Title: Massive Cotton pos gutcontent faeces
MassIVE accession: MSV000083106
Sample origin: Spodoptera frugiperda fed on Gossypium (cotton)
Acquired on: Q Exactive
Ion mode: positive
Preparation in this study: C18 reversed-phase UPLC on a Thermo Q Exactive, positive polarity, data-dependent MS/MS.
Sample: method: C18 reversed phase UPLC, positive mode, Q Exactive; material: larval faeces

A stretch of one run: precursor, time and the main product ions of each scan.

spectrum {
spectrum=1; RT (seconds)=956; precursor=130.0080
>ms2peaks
68.9526 5 | 78.9976 34 | 84.0118 3
88.9530 8 | 97.0081 100 | 102.0133 7
102.0223 8 | 120.0238 31 | 130.0081 10
}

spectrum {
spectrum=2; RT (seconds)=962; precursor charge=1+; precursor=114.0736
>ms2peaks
72.9378 81 | 73.0474 68 | 79.0549 3
90.9482 27 | 91.0579 100
}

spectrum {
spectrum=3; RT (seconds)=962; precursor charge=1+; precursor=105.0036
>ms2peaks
55.0249 6 | 68.9828 43 | 79.0184 7
86.9932 90 | 105.0037 100
}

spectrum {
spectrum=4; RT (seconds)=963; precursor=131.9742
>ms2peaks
80.9933 8 | 90.9037 13 | 97.0081 5
99.0036 45 | 104.0091 11 | 122.0194 100
}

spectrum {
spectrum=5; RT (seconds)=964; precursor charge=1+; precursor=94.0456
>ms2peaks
55.8739 4 | 59.5218 5 | 60.6712 4
62.0245 43 | 63.5557 4 | 69.5291 5
71.0298 100 | 71.5773 5 | 87.5136 5
}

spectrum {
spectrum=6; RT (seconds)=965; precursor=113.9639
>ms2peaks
72.9378 89 | 73.0474 83 | 75.0267 4
90.9482 28 | 91.0579 100 | 108.9588 3
113.9640 15
}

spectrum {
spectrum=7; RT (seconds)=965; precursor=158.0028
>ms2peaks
54.9476 3 | 70.9425 6 | 78.9976 9
88.9529 3 | 95.9739 9 | 97.0081 19
106.9923 69 | 111.9687 64 | 125.0028 100
129.9791 16 | 139.9631 7
}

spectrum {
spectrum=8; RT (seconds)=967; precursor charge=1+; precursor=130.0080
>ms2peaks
60.9870 4 | 68.9529 3 | 78.9977 39
86.0075 4 | 88.0761 4 | 88.9530 6
97.0081 100 | 102.0132 9 | 102.0221 8
106.9925 4 | 107.0012 4 | 120.0238 31
130.0083 7
}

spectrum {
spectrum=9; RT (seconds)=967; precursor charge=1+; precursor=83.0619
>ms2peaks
55.1734 52 | 56.0502 100 | 81.1927 72
}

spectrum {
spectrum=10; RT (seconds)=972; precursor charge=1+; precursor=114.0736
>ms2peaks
72.9378 88 | 73.0474 76 | 90.9482 30
91.0579 100
}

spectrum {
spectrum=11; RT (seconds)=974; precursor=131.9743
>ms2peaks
78.9975 3 | 80.9933 7 | 90.9038 15
99.0037 44 | 104.0091 13 | 113.9640 4
122.0195 100
}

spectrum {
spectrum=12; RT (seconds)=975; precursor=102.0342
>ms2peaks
56.9655 100 | 60.0450 5 | 61.0079 9
70.0132 44 | 78.9976 4 | 79.0185 85
85.0290 4 | 88.0236 8 | 97.0080 5
}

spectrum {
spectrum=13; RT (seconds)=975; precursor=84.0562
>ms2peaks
56.0502 8 | 78.9026 4 | 79.9475 4
84.0562 100
}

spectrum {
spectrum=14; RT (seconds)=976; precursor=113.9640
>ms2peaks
72.9378 88 | 73.0475 83 | 90.9482 28
91.0579 100 | 108.9585 3 | 113.9640 16
}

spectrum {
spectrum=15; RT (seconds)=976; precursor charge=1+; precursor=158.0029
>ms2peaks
54.9476 3 | 63.0028 3 | 70.9424 7
78.9977 11 | 95.9740 9 | 97.0081 18
106.9924 73 | 111.9687 53 | 125.0028 100
129.9792 12 | 139.9633 7 | 158.0030 5
}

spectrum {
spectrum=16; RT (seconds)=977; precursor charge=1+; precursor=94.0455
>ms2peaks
59.0171 4 | 62.0245 42 | 71.0297 100
}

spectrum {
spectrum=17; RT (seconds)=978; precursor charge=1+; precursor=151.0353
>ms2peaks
68.9828 13 | 82.0144 20 | 86.9933 16
100.0248 30 | 105.0037 16 | 110.0091 26
118.0353 7 | 128.0195 100 | 132.9983 15
146.0299 11
}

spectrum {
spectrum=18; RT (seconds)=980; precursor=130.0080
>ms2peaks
60.9871 3 | 78.9977 39 | 84.0119 6
88.9530 9 | 88.9908 3 | 97.0081 100
102.0133 7 | 102.0221 4 | 120.0238 40
130.0083 7
}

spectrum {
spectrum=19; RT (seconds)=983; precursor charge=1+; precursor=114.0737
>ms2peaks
72.9378 100 | 73.0474 79 | 90.9482 31
91.0579 92
}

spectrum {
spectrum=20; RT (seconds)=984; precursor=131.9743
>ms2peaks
72.9378 3 | 80.9933 10 | 90.9038 12
97.0081 4 | 99.0037 41 | 104.0092 10
122.0195 100
}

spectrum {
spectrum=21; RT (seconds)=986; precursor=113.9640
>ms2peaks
72.9378 96 | 73.0475 83 | 90.9483 27
91.0579 100 | 113.9639 14
}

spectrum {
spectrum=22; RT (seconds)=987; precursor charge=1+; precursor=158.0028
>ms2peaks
54.9476 4 | 70.9425 9 | 78.9976 11
88.9528 4 | 95.9739 8 | 97.0081 19
106.9924 64 | 111.9687 54 | 125.0028 100
129.9792 16 | 139.9634 7
}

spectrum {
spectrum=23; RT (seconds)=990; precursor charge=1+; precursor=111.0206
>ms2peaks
53.0102 5 | 56.9654 6 | 69.9836 6
78.9996 8 | 83.0609 11 | 88.0048 100
97.0099 24 | 106.0047 6
}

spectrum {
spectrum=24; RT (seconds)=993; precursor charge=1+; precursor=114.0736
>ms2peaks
72.9378 89 | 73.0475 71 | 90.9482 31
91.0579 100
}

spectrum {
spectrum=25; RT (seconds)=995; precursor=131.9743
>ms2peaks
80.9933 8 | 90.9037 9 | 97.0081 3
99.0037 41 | 104.0090 13 | 122.0195 100
}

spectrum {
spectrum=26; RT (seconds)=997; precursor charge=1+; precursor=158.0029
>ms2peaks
54.9475 3 | 70.9425 7 | 78.9976 10
95.9739 8 | 97.0081 18 | 106.9923 64
111.9687 53 | 125.0027 100 | 129.9791 14
139.9631 7 | 158.0027 4
}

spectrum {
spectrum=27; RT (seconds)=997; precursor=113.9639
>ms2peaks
72.9378 94 | 73.0474 82 | 90.9482 32
91.0579 100 | 113.9640 14
}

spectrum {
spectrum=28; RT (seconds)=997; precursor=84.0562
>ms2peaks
56.0502 11 | 84.0562 100
}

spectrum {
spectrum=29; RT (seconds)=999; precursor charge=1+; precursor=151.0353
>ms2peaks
68.9828 11 | 82.0144 16 | 86.9933 16
100.0248 28 | 105.0037 14 | 110.0091 25
118.0351 8 | 128.0195 100 | 132.9983 15
146.0300 11
}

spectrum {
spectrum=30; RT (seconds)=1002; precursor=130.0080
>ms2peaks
60.9871 4 | 68.9529 4 | 78.9976 39
86.9824 3 | 88.9531 5 | 97.0081 100
97.0518 3 | 102.0130 5 | 102.0219 5
112.1497 4 | 120.0238 32 | 125.0028 5
130.0081 10
}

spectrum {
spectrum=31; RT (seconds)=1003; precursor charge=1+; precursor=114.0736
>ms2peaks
72.9378 92 | 73.0475 75 | 90.9482 32
91.0579 100
}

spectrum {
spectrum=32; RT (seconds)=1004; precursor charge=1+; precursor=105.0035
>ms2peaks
68.9828 36 | 79.0182 7 | 86.9933 85
89.1256 5 | 105.0037 100
}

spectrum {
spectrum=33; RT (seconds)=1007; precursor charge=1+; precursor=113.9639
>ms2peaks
72.9378 75 | 73.0474 66 | 90.9482 26
91.0579 100 | 113.9642 12
}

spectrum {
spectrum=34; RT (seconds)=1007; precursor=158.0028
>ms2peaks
70.9425 8 | 78.9976 12 | 88.9526 3
95.9740 10 | 97.0081 19 | 106.9923 67
111.9687 61 | 125.0027 100 | 129.9791 15
139.9632 8 | 158.0029 4
}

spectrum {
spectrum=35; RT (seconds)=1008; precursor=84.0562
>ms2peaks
56.0501 9 | 59.0527 4 | 72.0285 6
84.0562 100
}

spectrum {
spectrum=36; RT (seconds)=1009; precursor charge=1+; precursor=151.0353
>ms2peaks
68.9828 13 | 82.0144 19 | 86.9932 18
100.0248 32 | 105.0037 17 | 110.0091 29
114.9880 4 | 118.0351 7 | 128.0195 100
132.9984 14 | 146.0299 11
}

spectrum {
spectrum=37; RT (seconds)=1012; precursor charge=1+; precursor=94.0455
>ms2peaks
55.0831 5 | 62.0245 41 | 71.0298 100
}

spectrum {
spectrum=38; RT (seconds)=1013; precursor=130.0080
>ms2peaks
60.9871 3 | 68.9527 5 | 78.9977 37
88.9531 11 | 88.9910 4 | 97.0081 100
102.0135 7 | 102.0224 4 | 107.0012 4
112.0068 4 | 120.0239 34 | 125.0025 6
130.0081 10
}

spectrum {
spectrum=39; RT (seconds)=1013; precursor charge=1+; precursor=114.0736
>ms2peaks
72.9378 91 | 73.0474 78 | 79.0549 3
90.9482 31 | 91.0579 100 | 108.9588 3
}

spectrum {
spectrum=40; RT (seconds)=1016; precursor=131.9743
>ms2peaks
80.9933 7 | 90.9037 13 | 97.0080 4
99.0037 38 | 104.0091 11 | 122.0195 100
127.0736 3
}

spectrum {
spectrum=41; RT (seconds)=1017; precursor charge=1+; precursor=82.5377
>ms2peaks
62.0245 37 | 71.0297 100 | 72.0343 4
80.0350 6
}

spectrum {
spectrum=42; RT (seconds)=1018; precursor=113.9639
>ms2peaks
72.9378 85 | 73.0474 80 | 90.9482 26
91.0579 100 | 96.0813 3 | 113.9640 17
}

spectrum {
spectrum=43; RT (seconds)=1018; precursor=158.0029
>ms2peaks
70.9424 7 | 78.9977 12 | 88.9528 5
95.9739 12 | 97.0080 17 | 106.9923 82
111.9687 64 | 125.0028 100 | 129.9791 13
139.9631 7 | 158.0027 6
}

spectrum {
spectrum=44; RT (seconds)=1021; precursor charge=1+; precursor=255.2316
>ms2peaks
55.9350 6 | 169.9327 12 | 183.9123 17
195.9121 6 | 201.9220 3 | 213.9226 100
231.9333 19 | 236.9380 13 | 255.2314 6
}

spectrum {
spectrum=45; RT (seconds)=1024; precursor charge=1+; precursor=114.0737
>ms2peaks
72.9378 89 | 73.0474 73 | 90.9482 26
91.0579 100
}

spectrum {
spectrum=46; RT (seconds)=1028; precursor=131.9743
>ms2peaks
80.9933 8 | 90.9038 10 | 99.0037 44
104.0091 10 | 122.0195 100
}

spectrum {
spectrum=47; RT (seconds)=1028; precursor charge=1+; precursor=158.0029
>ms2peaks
70.9424 7 | 78.9976 10 | 88.9531 3
95.9740 7 | 97.0080 18 | 106.9923 63
111.9687 58 | 125.0027 100 | 129.9791 14
139.9632 6 | 158.0025 6
}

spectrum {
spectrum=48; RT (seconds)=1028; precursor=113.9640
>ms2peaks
72.9378 89 | 73.0474 80 | 90.9482 28
91.0579 100 | 113.9639 14
}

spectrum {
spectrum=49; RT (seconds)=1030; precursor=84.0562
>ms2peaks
72.0285 6 | 84.0561 100
}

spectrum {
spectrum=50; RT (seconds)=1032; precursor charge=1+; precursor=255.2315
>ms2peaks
55.9351 6 | 57.0706 3 | 69.0704 3
81.0704 3 | 169.9327 8 | 183.9122 16
195.9125 4 | 201.9225 4 | 203.9380 4
213.9226 100 | 231.9333 21 | 236.9380 11
255.2318 8
}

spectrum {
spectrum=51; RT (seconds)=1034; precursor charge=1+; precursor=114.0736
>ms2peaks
72.9378 89 | 73.0474 72 | 90.9482 27
91.0579 100 | 108.9587 3
}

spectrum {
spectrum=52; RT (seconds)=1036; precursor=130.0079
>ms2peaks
78.9977 37 | 88.9530 8 | 88.9910 3
97.0081 100 | 102.0133 6 | 102.0221 5
120.0238 32 | 125.0025 3 | 130.0081 8
}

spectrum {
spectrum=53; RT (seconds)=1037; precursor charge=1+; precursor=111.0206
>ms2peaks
56.9656 7 | 78.9996 12 | 79.0184 8
88.0048 100 | 97.0099 18 | 106.0047 7
}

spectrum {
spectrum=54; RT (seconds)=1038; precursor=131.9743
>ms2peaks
80.9933 9 | 90.9038 8 | 97.0081 5
99.0037 44 | 104.0091 10 | 122.0195 100
}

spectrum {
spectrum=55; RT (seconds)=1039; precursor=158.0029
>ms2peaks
54.9476 3 | 70.9424 9 | 78.9977 9
88.9529 3 | 95.9739 10 | 97.0081 21
106.9924 68 | 111.9688 57 | 125.0028 100
129.9793 12 | 139.9631 6 | 158.0028 5
}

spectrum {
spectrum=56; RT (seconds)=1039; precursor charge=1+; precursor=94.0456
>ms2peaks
62.0245 35 | 63.9987 4 | 71.0298 100
72.9945 5 | 79.9198 4
}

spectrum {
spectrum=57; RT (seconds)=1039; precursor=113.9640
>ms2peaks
72.9378 94 | 73.0474 89 | 90.9483 27
91.0579 100 | 113.9640 12
}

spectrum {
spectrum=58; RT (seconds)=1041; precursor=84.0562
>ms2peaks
51.0686 4 | 54.9965 4 | 56.0502 6
63.0233 5 | 84.0562 100
}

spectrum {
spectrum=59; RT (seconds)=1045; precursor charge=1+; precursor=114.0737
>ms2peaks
72.9378 83 | 73.0474 69 | 90.9482 23
91.0579 100
}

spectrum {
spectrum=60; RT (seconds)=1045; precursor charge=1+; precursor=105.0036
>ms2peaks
56.9791 6 | 68.9828 42 | 86.9932 92
105.0038 100
}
